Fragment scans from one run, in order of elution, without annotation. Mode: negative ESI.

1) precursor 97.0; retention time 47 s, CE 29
52.8:16 96.7:999

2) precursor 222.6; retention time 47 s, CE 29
121.7:55 160.1:124 178.7:999 186.0:63 199.9:73 204.9:106 208.9:178 209.9:35 222.9:127

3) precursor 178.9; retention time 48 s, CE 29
88.8:51 118.9:46 134.8:999 142.9:81 160.8:138

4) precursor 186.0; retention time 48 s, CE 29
91.9:180 92.9:174 121.8:153 123.9:357 140.9:193 146.9:403 147.8:366 166.0:273 166.9:999 167.8:655

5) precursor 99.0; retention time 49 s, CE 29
54.7:31 98.7:999

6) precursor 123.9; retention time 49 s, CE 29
61.8:999 79.1:167 79.8:609 123.9:208

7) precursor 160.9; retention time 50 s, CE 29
116.7:999

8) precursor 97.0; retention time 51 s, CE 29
52.7:21 96.6:999

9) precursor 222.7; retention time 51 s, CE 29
178.6:999 199.8:44 204.7:85 209.0:87 210.0:35 222.8:121

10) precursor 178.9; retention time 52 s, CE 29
88.8:37 118.9:35 134.7:999 142.9:64 161.0:123

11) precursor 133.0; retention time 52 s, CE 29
114.8:295 132.8:999

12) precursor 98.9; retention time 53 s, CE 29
54.8:35 98.7:999

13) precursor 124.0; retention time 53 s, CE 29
61.6:999 79.1:178 79.8:563 123.7:90

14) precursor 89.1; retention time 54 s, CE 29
87.9:178 88.8:999

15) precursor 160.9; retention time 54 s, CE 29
116.8:999

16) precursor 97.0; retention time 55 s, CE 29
52.8:17 96.7:999

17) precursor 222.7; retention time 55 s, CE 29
178.3:343 178.9:999 199.9:92 205.0:85 208.8:167 209.9:105 222.9:124

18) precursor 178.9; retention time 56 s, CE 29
88.8:31 134.8:999 142.9:56 160.8:97

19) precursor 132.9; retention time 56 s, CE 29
88.8:11 114.8:353 132.8:999

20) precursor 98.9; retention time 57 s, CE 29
54.7:33 98.7:999

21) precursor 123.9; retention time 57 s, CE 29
61.7:999 79.6:781 123.7:117

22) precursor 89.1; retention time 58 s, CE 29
70.9:2 88.8:999

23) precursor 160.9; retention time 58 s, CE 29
100.9:33 116.7:999 130.8:33

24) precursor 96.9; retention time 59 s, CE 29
52.8:19 96.7:999

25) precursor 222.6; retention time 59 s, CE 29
161.0:64 178.8:999 199.9:71 204.9:49 208.9:83 222.8:82

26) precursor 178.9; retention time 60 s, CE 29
88.9:42 134.7:999 142.9:47 160.9:100

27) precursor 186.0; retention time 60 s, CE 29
90.9:169 92.8:193 123.9:342 124.9:230 140.8:266 146.9:422 147.9:426 165.7:375 166.9:999 167.9:564

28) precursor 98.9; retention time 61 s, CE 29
54.6:35 98.8:999

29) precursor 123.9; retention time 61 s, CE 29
61.7:999 79.5:723 104.8:40 123.7:143

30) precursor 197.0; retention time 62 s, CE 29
79.8:163 95.8:32 96.8:99 151.9:999 152.9:299

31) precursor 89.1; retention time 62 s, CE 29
88.0:177 88.8:999

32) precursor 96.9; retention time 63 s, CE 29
52.7:21 96.7:999

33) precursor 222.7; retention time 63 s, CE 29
148.7:37 160.9:62 162.9:43 178.2:340 178.9:999 199.9:30 204.9:67 208.8:52 209.8:38 222.9:119

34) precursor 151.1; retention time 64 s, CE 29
99.9:50 132.9:3 150.8:999

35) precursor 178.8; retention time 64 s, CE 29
88.8:57 118.8:51 134.7:999 142.9:77 161.0:196

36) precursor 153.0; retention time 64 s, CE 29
50.7:222 51.7:519 99.9:102 100.9:84 108.8:41 133.9:20 152.9:999

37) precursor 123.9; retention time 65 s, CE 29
61.7:999 78.4:35 79.6:747 104.9:45 123.8:117

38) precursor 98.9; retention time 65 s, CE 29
54.8:41 98.7:999

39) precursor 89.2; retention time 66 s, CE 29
71.0:999 76.0:245

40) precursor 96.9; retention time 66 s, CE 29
52.8:24 96.7:999

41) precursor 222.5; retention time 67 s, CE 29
160.8:80 178.3:242 178.9:999 199.8:44 204.8:50 208.7:93 222.8:82

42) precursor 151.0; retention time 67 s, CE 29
88.8:24 98.7:51 99.9:185 100.8:20 118.9:32 121.9:67 130.9:45 131.8:29 132.9:118 150.9:999

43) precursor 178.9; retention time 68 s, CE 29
88.8:31 118.8:36 134.7:999 142.8:46 160.9:127

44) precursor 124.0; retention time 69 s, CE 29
61.7:999 79.1:198 79.8:590 104.9:65 123.8:156

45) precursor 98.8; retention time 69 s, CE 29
54.8:37 98.7:999

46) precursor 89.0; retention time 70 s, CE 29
59.0:1 88.7:999

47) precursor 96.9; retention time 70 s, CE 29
52.8:19 96.7:999

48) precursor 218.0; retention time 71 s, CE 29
120.8:999

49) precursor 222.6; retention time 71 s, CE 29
134.9:137 178.7:999 222.9:45

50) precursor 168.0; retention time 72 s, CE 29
123.9:999 147.9:626

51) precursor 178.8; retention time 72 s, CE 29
88.7:71 118.9:79 130.8:37 134.8:999 135.9:43 143.0:99 160.9:162 162.8:302

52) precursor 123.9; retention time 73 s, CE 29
61.7:999 79.6:776 104.9:33 123.9:145

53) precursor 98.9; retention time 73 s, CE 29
54.6:33 98.7:999

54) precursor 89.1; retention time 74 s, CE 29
87.7:82 88.7:999

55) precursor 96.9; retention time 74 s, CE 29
52.7:21 96.6:999

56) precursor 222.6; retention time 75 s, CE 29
134.9:78 178.7:999 205.1:35 208.9:96 223.0:48

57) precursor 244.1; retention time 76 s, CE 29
95.7:423 109.9:50 117.9:585 118.9:55 162.0:55 164.0:539 165.1:69 197.9:92 226.0:999 226.9:110

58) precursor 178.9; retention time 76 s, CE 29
86.7:34 88.7:56 118.8:58 134.7:999 142.9:116 161.0:245

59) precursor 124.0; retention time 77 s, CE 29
61.8:999 79.0:153 79.6:693 104.8:84 123.8:152

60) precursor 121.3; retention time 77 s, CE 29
79.8:999 88.7:106 92.3:113 93.0:453 100.7:625 102.8:245

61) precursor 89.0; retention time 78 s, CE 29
87.9:156 88.8:999

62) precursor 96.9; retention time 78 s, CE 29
52.7:21 96.7:999

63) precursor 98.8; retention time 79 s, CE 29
54.7:32 98.7:999

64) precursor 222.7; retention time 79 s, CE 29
86.5:56 134.8:999 178.6:638 222.9:62

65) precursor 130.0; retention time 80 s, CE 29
84.8:15 129.9:999

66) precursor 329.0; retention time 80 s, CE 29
285.0:999

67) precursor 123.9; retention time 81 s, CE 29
61.7:999 79.2:232 79.8:508 104.9:54 123.8:171

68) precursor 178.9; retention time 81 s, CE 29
88.8:64 118.8:73 130.8:37 134.7:999 142.8:134 160.8:264

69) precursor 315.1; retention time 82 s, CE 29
107.8:47 109.0:63 150.9:49 151.9:247 152.9:999 153.9:45 162.9:70 164.9:129 194.8:34 225.1:71

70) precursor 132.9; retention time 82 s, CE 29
132.9:999

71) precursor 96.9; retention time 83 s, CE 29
52.7:23 96.6:999

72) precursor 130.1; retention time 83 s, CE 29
128.8:43 129.8:999

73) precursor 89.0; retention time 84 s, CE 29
71.0:2 88.8:999

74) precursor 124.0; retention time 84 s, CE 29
61.8:999 79.6:837 104.9:70 123.8:157

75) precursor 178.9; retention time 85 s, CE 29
88.9:59 118.8:64 132.9:69 134.7:999 143.0:111 160.8:295

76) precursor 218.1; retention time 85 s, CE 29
87.8:999 145.8:72

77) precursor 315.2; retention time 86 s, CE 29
108.9:56 152.8:999 153.9:77

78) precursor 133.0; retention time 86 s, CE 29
115.0:21 133.0:999

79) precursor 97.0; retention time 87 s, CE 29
52.7:20 96.7:999

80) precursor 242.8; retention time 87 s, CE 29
96.6:62 162.9:924 170.9:999

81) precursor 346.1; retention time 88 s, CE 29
210.9:999 212.0:38

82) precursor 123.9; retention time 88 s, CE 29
61.7:999 79.6:705 103.9:33 104.9:42 123.8:166

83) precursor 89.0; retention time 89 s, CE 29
71.0:1 74.8:11 88.8:999

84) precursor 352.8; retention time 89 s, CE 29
309.0:999

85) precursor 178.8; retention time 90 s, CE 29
86.8:34 88.8:102 116.9:45 118.9:83 130.9:41 132.9:79 134.7:999 142.9:159 160.9:406

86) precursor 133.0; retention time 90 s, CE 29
114.9:17 132.9:999

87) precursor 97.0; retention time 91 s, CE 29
52.7:27 96.6:999

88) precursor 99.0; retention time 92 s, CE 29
54.6:35 98.6:999

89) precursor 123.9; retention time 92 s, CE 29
61.7:999 79.6:732 104.9:51 123.8:162

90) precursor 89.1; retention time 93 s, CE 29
60.0:1 88.7:999

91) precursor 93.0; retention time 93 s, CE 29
73.9:4 75.0:3 92.7:999

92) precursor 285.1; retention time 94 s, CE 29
108.9:56 151.0:39 152.0:183 152.9:999 154.0:62 164.8:61

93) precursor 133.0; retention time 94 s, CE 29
114.9:20 132.8:999

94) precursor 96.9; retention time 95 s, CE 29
52.8:20 96.8:999

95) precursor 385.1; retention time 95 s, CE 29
223.1:999

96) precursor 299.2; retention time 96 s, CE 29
136.9:999

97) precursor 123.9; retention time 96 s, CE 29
59.9:33 61.7:999 79.3:299 79.9:478 104.9:124 123.8:369

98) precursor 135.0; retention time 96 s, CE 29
133.9:999 134.9:68

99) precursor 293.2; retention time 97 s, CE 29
88.8:31 100.8:35 113.0:38 118.9:40 130.9:999 132.0:48 142.8:31 173.0:43 274.1:39

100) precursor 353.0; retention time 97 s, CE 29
178.9:73 190.8:999 192.0:41

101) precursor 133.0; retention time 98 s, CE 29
115.0:23 132.9:999

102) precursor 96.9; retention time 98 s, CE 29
52.7:23 96.6:999

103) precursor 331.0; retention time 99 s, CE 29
124.8:160 149.9:60 167.0:106 167.9:472 168.9:254 181.1:51 210.9:71 287.1:63 313.1:999 314.1:92

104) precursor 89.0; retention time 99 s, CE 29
87.9:210 88.8:999

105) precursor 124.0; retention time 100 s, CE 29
61.7:999 79.6:889 104.9:77 123.9:167

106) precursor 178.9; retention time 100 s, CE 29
86.8:30 88.8:112 118.9:103 130.9:38 133.0:41 134.7:999 143.0:169 160.9:414

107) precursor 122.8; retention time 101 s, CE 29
58.8:38 59.8:49 77.8:68 89.0:6 93.9:11 101.8:22 104.8:26 122.9:999

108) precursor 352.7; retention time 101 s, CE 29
178.9:98 191.0:999 290.3:36 308.1:133 309.1:138 334.0:60 335.3:30

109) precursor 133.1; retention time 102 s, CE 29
114.9:32 132.9:999

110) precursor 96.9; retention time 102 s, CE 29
52.7:23 96.6:999

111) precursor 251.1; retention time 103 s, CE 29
100.8:156 112.7:66 142.9:39 158.9:32 160.8:999

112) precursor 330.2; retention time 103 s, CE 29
312.1:999 313.0:128

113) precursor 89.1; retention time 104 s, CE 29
87.9:154 88.8:999

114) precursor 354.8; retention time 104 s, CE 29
311.0:999

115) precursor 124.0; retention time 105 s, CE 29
61.7:999 79.6:763 104.9:53 123.9:193

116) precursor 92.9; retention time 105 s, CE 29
91.8:182 92.8:999

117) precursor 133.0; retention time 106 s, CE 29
114.9:26 132.9:999

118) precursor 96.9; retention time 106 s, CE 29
52.8:22 96.8:999

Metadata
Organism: Nicotiana tabacum
Sample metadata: strain: White Burley; material: leaf; method: LC-MS negative ion mode, Thermo LTQ
Dataset: M-CMV infected Nicotiana tabacum
Accession: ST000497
